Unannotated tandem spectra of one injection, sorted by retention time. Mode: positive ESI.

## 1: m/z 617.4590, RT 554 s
289.9420, 3; 317.1684, 5; 331.9560, 4; 351.9594, 3; 393.9702, 7; 413.9789, 5; 415.9701, 7; 455.9888, 7; 475.9926, 10; 477.9894, 12
540.0064, 38; 558.0176, 10; 615.4246, 5; 617.4607, 100

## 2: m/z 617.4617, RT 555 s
317.1729, 7; 331.9564, 5; 351.9582, 4; 393.9734, 9; 413.9763, 6; 415.9744, 6; 455.9892, 6; 457.9822, 3; 475.9948, 7; 477.9897, 14
540.0078, 36; 558.0178, 11; 615.4276, 4; 617.4622, 100

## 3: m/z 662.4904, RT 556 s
171.1099, 2; 305.1791, 2; 311.2963, 6; 591.3825, 2; 659.4052, 4; 659.4584, 10; 660.4008, 2; 660.4432, 5; 660.4821, 3; 662.4912, 100

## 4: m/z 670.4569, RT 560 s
175.1133, 3; 179.0690, 3; 227.1268, 4; 265.2537, 2; 283.2631, 7; 311.2971, 13; 312.2972, 4; 667.4141, 5; 667.4816, 6; 668.4204, 2
668.4619, 3; 668.5049, 3; 668.6194, 3; 670.4572, 100

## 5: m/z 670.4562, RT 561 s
109.0646, 2; 161.0936, 2; 181.0830, 2; 283.2617, 4; 310.2809, 2; 311.2927, 5; 312.2988, 2; 667.4189, 3; 667.4457, 4; 667.4993, 2
668.4378, 2; 670.4570, 100

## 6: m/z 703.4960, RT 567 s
137.0561, 4; 184.0699, 6; 401.2348, 5; 402.2377, 3; 429.2680, 3; 447.3222, 3; 599.4496, 2; 700.4844, 6; 701.4251, 7; 701.4597, 10
703.4984, 100

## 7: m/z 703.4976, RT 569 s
123.0425, 3; 184.0728, 4; 279.1597, 3; 387.2403, 3; 388.2609, 3; 401.2353, 5; 402.2304, 3; 699.9825, 8; 700.4794, 13; 700.9850, 4
701.4756, 13; 703.4973, 100

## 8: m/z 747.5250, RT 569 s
184.0740, 100; 185.0826, 4; 195.0004, 4; 249.1081, 3; 267.1189, 3; 575.4073, 3; 577.5182, 6; 664.4290, 4; 744.5055, 3; 744.5477, 4
745.4815, 7; 745.5269, 6; 747.5162, 16

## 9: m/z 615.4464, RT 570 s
135.0779, 3; 283.2616, 5; 295.1538, 3; 315.1592, 5; 317.1713, 4; 319.1843, 3; 387.2485, 11; 409.3454, 8; 425.3410, 8; 427.3624, 5
612.5665, 4; 613.3401, 4; 613.4326, 7; 615.4446, 100

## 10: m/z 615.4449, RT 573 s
123.0435, 9; 223.1298, 7; 239.0968, 5; 267.1189, 5; 317.1683, 5; 319.1873, 5; 329.2453, 14; 425.3439, 16; 426.3445, 9; 427.3571, 9
428.3545, 5; 457.3292, 4; 613.4244, 14; 615.4438, 100

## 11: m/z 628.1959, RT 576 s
223.0643, 41; 225.0432, 18; 267.0035, 23; 281.0494, 20; 285.0093, 23; 299.0598, 39; 300.0671, 13; 355.0698, 100; 356.0710, 40; 357.0658, 16
359.0342, 35; 371.1017, 14; 372.1020, 15; 625.0392, 19

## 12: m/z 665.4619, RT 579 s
195.0998, 5; 211.0962, 6; 252.1329, 3; 283.2633, 11; 309.2779, 6; 311.2958, 33; 409.2243, 9; 455.3886, 3; 477.3566, 12; 505.3528, 8
506.3548, 3; 662.4412, 7; 663.4766, 23; 665.4614, 100

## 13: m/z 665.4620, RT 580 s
189.1115, 4; 211.0897, 8; 283.2652, 12; 309.2801, 9; 311.2967, 30; 312.3037, 7; 409.2178, 11; 410.2186, 4; 477.3539, 10; 505.3408, 6
599.4286, 8; 662.4697, 14; 663.4833, 23; 665.4612, 100

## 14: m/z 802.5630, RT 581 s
120.9678, 5; 184.0727, 17; 687.4379, 7; 799.5192, 11; 800.5624, 10; 802.5625, 100

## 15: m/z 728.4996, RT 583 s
195.0017, 9; 195.1396, 5; 227.1264, 5; 279.0939, 5; 339.2858, 14; 364.2693, 6; 367.3196, 20; 587.5596, 8; 591.5731, 9; 725.4381, 9
725.5070, 8; 728.5014, 100

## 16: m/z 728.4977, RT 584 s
95.0922, 4; 184.8845, 5; 195.0006, 9; 367.3195, 12; 369.1834, 3; 401.2335, 4; 587.5515, 4; 591.5782, 8; 685.4277, 4; 725.4918, 3
726.5229, 3; 728.4946, 100

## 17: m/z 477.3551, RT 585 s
80.9499, 4; 184.8889, 7; 477.3566, 100

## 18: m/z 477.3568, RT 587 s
111.0791, 8; 184.8885, 8; 250.0727, 5; 305.1227, 6; 306.1316, 7; 362.1938, 16; 419.2088, 6; 475.3204, 13; 477.3545, 100

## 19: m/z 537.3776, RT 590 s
184.8877, 4; 193.0849, 4; 225.1095, 3; 282.2799, 12; 283.2894, 4; 495.2997, 100; 496.3055, 32; 497.3051, 9; 535.3169, 5; 535.3619, 7
535.3915, 7; 537.3779, 11

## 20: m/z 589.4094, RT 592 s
184.8883, 6; 233.0814, 4; 263.1249, 4; 333.1663, 3; 587.3939, 7; 587.4230, 6; 587.4651, 5; 587.5488, 100; 589.4093, 76

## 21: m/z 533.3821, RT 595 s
123.0400, 2; 137.0558, 3; 184.8862, 4; 197.0776, 2; 249.1097, 3; 282.2818, 6; 473.4034, 3; 530.3803, 2; 531.3405, 6; 531.3795, 6
533.3832, 100

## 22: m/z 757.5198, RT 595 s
123.1174, 7; 147.0832, 5; 184.0730, 68; 197.0882, 5; 216.9203, 5; 255.2091, 11; 337.2724, 5; 488.2782, 5; 539.4961, 5; 617.6013, 6
696.5959, 16; 697.5975, 7; 755.5234, 14; 757.5203, 100

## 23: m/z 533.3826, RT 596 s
123.0397, 2; 184.8875, 5; 237.1151, 2; 282.2805, 5; 347.1777, 2; 405.1982, 2; 530.3995, 2; 531.3795, 8; 531.4371, 7; 533.3824, 100

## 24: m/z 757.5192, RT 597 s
123.0422, 4; 184.0737, 45; 197.0787, 4; 321.1703, 3; 533.3800, 5; 678.5846, 3; 696.5886, 11; 697.6034, 3; 755.4997, 4; 755.5532, 5
757.5211, 100

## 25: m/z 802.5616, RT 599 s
117.0921, 3; 123.0431, 3; 173.1562, 3; 184.0786, 3; 223.0944, 3; 272.1937, 3; 284.8146, 3; 519.3973, 2; 533.3743, 4; 635.4688, 6
783.5405, 3; 799.5250, 5; 800.6246, 2; 802.5594, 100

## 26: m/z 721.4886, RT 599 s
184.0742, 27; 211.0959, 7; 265.2493, 3; 299.2629, 7; 300.2596, 3; 433.2214, 3; 437.2177, 8; 533.3848, 13; 534.3835, 4; 581.5328, 3
685.4433, 4; 718.5017, 7; 719.4985, 17; 721.4899, 100

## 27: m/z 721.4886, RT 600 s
123.0406, 5; 147.1145, 4; 184.0745, 27; 211.0932, 5; 299.2598, 7; 415.2784, 5; 437.2127, 9; 438.2151, 4; 533.3840, 16; 534.3843, 10
577.5159, 4; 718.4874, 8; 719.4991, 24; 721.4873, 100

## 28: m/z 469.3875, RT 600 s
121.0930, 5; 235.1282, 5; 237.1095, 6; 415.2777, 8; 469.3867, 100

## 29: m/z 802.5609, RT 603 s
81.0320, 2; 115.1119, 2; 184.0741, 7; 184.8879, 2; 211.0948, 2; 293.1393, 3; 408.7773, 3; 783.2058, 2; 799.5082, 2; 799.5516, 3
800.4538, 2; 800.6122, 2; 800.8770, 2; 802.5578, 100

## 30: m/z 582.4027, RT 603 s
123.0443, 3; 123.1170, 3; 182.8901, 4; 197.0763, 4; 211.0947, 4; 303.1647, 4; 311.2976, 6; 558.0141, 5; 579.4178, 6; 579.6585, 10
582.4042, 100

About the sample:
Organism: Homo sapiens
Instrument: maXis
Preparation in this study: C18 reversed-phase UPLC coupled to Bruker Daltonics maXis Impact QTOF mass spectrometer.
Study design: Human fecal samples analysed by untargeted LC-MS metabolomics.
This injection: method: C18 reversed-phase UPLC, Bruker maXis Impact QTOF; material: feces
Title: ONR - Human- QTOF
Accession: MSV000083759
